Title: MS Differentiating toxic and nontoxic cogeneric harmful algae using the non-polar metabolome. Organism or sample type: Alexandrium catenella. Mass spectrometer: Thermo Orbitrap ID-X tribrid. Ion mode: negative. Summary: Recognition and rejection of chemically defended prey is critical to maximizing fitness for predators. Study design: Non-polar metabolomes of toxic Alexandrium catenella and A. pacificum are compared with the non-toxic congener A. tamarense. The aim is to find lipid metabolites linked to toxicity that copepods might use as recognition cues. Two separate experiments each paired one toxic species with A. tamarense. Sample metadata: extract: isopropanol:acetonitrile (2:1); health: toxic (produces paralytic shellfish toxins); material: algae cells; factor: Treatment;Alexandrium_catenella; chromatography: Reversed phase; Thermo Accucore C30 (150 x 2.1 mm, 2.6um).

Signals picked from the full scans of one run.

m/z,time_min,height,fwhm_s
367.264,6.68,3.1e5,3
969.524,6.68,2.4e5,4
199.805,6.68,2.2e5,4
844.595,6.68,1.5e5,8
1151.778,6.68,1.2e5,2
451.002,6.68,1.0e5,47
1163.752,6.68,8.4e4,4
355.019,6.68,1.7e5,23
1211.689,6.68,1.1e5,3
1052.743,6.68,9.5e4,4
463.023,6.68,8.6e4,6
988.719,6.68,8.5e4,6
901.678,6.68,8.0e4,3
1469.367,6.69,5.1e5,3
975.682,6.69,4.1e5,3
1039.747,6.69,2.6e5,4
1049.731,6.69,1.6e5,3
1065.763,6.70,1.5e5,3
1319.841,6.70,9.7e4,3
1476.828,6.70,9.5e4,3
645.018,6.70,8.9e4,9
367.003,6.70,8.5e4,4
1987.435,6.71,1.5e5,2
1023.773,6.71,1.4e5,3
1053.744,6.71,8.1e4,3
995.720,6.72,3.0e5,7
949.693,6.72,8.2e4,3
946.692,6.73,3.8e5,4
896.682,6.73,1.2e5,3
1936.429,6.73,9.2e4,3
705.576,6.74,4.5e5,3
1021.736,6.74,3.7e5,4
1047.752,6.74,2.8e5,4
1387.965,6.75,5.3e5,4
1092.696,6.75,1.3e5,4
998.739,6.75,1.0e5,11
339.008,6.75,9.5e4,4
1003.713,6.76,2.8e5,3
903.636,6.76,2.1e5,3
856.689,6.76,1.1e5,3
901.549,6.77,5.2e5,3
720.371,6.77,3.8e5,3
861.683,6.77,2.2e5,3
862.687,6.77,2.0e5,3
1143.734,6.77,1.6e5,3
615.044,6.77,8.4e4,18
939.715,6.78,9.5e4,6
1543.386,6.79,4.2e5,3
959.641,6.79,2.1e5,2
1090.485,6.79,8.4e4,4
965.730,6.80,1.7e5,7
1234.909,6.80,1.1e5,3
1001.710,6.80,1.6e5,9
1045.805,6.80,1.5e5,4
958.737,6.80,1.2e5,3
959.740,6.81,1.5e5,2
966.734,6.82,1.4e5,6
925.570,6.82,1.2e5,3
975.715,6.82,1.1e5,4
1403.917,6.82,1.1e5,3
495.029,6.82,8.2e4,21
1193.750,6.83,5.5e5,4
947.720,6.83,3.3e5,4
1011.571,6.83,2.7e5,3
921.704,6.83,2.4e5,3
1026.753,6.83,1.4e5,3
991.746,6.83,1.2e5,4
1219.765,6.83,1.2e5,3
912.707,6.83,9.8e4,3
817.647,6.83,9.7e4,2
445.032,6.83,8.9e4,22
1020.608,6.84,3.3e5,3
231.932,6.84,2.1e5,6
717.713,6.84,2.1e5,3
1234.858,6.84,1.6e5,4
641.536,6.84,1.6e5,2
1372.910,6.84,1.5e5,3
997.736,6.84,1.4e5,11
481.463,6.84,1.3e5,4
523.511,6.84,1.1e5,6
1057.804,6.84,9.1e4,4
463.023,6.84,8.9e4,7
803.677,6.84,8.0e4,2
293.176,6.85,3.9e5,15
1013.731,6.85,2.6e5,4
711.559,6.85,1.9e5,2
1093.719,6.85,1.6e5,5
1625.102,6.85,1.3e5,4
805.657,6.85,1.2e5,2
236.106,6.85,1.1e5,3
1071.820,6.85,1.0e5,3
367.003,6.85,9.4e4,11
815.575,6.85,9.0e4,3
753.531,6.85,8.9e4,2
537.526,6.85,8.5e4,7
1057.713,6.85,8.4e4,4
607.578,6.86,5.3e5,3
1220.894,6.86,3.4e5,4
1119.734,6.86,2.4e5,3
1171.732,6.86,1.7e5,3
509.495,6.86,1.4e5,5
1191.784,6.86,1.4e5,4
1183.768,6.86,1.1e5,3
609.557,6.86,9.3e4,4
1177.794,6.87,4.7e5,4
1617.405,6.87,3.4e5,3
917.652,6.87,2.7e5,3
173.435,6.87,1.2e5,9
1129.761,6.88,2.7e5,3
1129.780,6.88,2.6e5,7
1222.857,6.88,2.4e5,4
1029.731,6.88,2.3e5,8
1153.792,6.88,1.8e5,4
931.668,6.88,1.5e5,5
925.699,6.88,8.2e4,3
1053.741,6.89,4.2e5,7
1091.480,6.89,1.8e5,6
1089.482,6.89,1.5e5,11
926.723,6.89,1.1e5,3
1703.150,6.89,8.4e4,4
1077.762,6.90,4.5e5,6
1003.713,6.90,3.1e5,4
1006.757,6.90,2.6e5,4
1415.996,6.90,9.1e4,3
1106.789,6.91,1.9e5,4
1278.845,6.92,1.6e5,4
1103.778,6.92,1.2e5,3
853.693,6.92,1.9e5,4
905.725,6.92,8.4e4,3
728.641,6.93,2.1e5,3
1226.844,6.93,1.1e5,2
159.975,6.93,1.1e5,4
1059.820,6.93,1.1e5,3
1031.745,6.93,8.8e4,3
1563.993,6.93,8.4e4,9
1304.861,6.94,3.4e5,3
1691.425,6.94,2.4e5,3
919.640,6.94,1.3e5,3
1435.853,6.94,1.3e5,3
1191.869,6.94,9.3e4,4
351.008,6.94,8.5e4,7
927.694,6.95,1.9e5,5
1011.571,6.95,1.8e5,5
953.709,6.96,5.2e5,5
495.479,6.96,1.3e5,4
479.091,6.96,1.2e5,11
405.071,6.96,1.2e5,14
337.029,6.96,8.8e4,8
257.052,6.97,9.3e4,8
368.999,6.97,9.2e4,25
383.014,6.97,8.0e4,28
248.961,6.98,3.5e5,8
884.720,6.98,1.7e5,4
1003.746,6.98,1.2e5,3
180.973,6.98,1.1e5,8
1314.993,6.98,1.1e5,4
1431.949,6.99,9.0e4,3
1073.836,7.00,1.3e5,4
767.599,7.01,2.1e5,3
1537.901,7.01,1.9e5,3
593.082,7.01,1.6e5,8
521.138,7.01,1.1e5,16
1029.762,7.01,9.7e4,3
993.762,7.02,3.1e5,3
919.668,7.02,2.5e5,3
1765.444,7.02,2.1e5,3
967.746,7.02,1.5e5,3
1054.785,7.02,1.1e5,2
1121.750,7.03,2.0e5,3
665.620,7.03,1.2e5,3
1244.951,7.04,1.4e5,4
981.740,7.04,1.1e5,4
945.683,7.05,2.7e5,4
748.403,7.05,2.2e5,3
1185.784,7.05,1.8e5,4
1379.896,7.05,2.4e5,4
975.751,7.05,2.0e5,4
1147.765,7.06,5.5e5,4
949.736,7.06,8.3e4,4
1839.462,7.07,2.1e5,3
1696.151,7.07,1.2e5,4
1437.870,7.07,1.0e5,4
1231.841,7.08,3.6e5,3
831.636,7.08,1.6e5,4
1215.888,7.08,1.6e5,3
953.730,7.08,1.5e5,4
1173.781,7.08,1.4e5,4
1273.812,7.08,9.1e4,4
958.751,7.09,1.9e5,3
173.435,7.09,8.0e4,30
1596.119,7.10,5.4e5,3
979.746,7.10,3.0e5,4
1290.935,7.10,1.1e5,4
1137.783,7.10,1.1e5,3
1259.851,7.11,9.5e4,7
1009.712,7.11,9.1e4,3
1102.776,7.11,9.0e4,2
1355.896,7.13,5.3e5,3
609.594,7.13,3.0e5,3
593.082,7.13,1.5e5,11
